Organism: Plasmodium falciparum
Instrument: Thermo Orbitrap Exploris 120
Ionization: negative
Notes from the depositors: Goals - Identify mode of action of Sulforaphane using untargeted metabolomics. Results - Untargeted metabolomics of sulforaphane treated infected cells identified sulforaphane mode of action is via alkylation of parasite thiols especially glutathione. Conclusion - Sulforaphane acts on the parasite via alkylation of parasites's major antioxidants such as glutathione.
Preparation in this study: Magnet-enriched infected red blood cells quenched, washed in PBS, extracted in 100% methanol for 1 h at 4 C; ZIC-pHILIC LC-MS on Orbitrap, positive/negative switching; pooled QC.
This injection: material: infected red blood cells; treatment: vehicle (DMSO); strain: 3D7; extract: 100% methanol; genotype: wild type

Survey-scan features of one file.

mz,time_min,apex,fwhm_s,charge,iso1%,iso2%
811.533,6.02,1.2e6,63,-,-,-
112.986,6.08,3.3e6,7,-,-,-
786.530,6.08,2.6e6,56,1,44,-
179.989,6.08,1.8e6,26,1,4,-
871.655,6.08,8.6e5,17,1,48,-
763.561,6.10,9.5e6,13,1,46,11
873.671,6.10,6.4e6,13,1,52,-
848.603,6.10,5.6e6,20,1,51,15
788.545,6.10,2.8e6,51,1,47,12
810.530,6.10,2.5e6,67,-,-,-
114.936,6.10,1.7e6,6,-,-,-
847.655,6.10,1.2e6,12,1,57,-
760.514,6.10,1.0e6,47,1,48,14
735.530,6.10,9.6e5,12,1,42,13
791.593,6.11,1.0e6,13,1,48,-
182.989,6.13,3.4e6,21,-,-,-
745.514,6.13,9.1e5,5,1,35,-
451.329,6.14,1.9e8,5,1,26,4
513.329,6.14,6.1e7,5,1,22,3
729.521,6.14,1.7e7,8,1,40,8
487.306,6.14,1.4e7,6,1,20,28
743.537,6.14,1.1e7,8,1,45,8
757.552,6.14,4.6e6,8,1,47,9
199.090,6.14,3.3e6,4,2,20,-
371.157,6.14,3.1e6,5,1,16,10
837.571,6.14,1.9e6,4,-,-,-
584.357,6.14,1.7e6,5,1,44,-
689.462,6.14,1.2e6,4,-,-,-
81.059,6.14,8.1e5,8,-,-,-
225.161,6.16,1.1e8,4,1,13,1
677.497,6.16,1.0e8,4,1,40,9
385.234,6.16,6.8e7,5,1,20,3
739.498,6.16,5.8e7,4,1,39,9
178.067,6.16,3.1e7,4,2,15,-
181.992,6.16,2.8e7,4,1,6,3
185.075,6.16,2.8e7,4,1,1,-
192.083,6.16,1.3e7,5,2,13,-
237.124,6.16,1.0e7,5,1,10,-
634.329,6.16,1.0e7,3,1,38,-
391.285,6.16,8.5e6,4,1,24,-
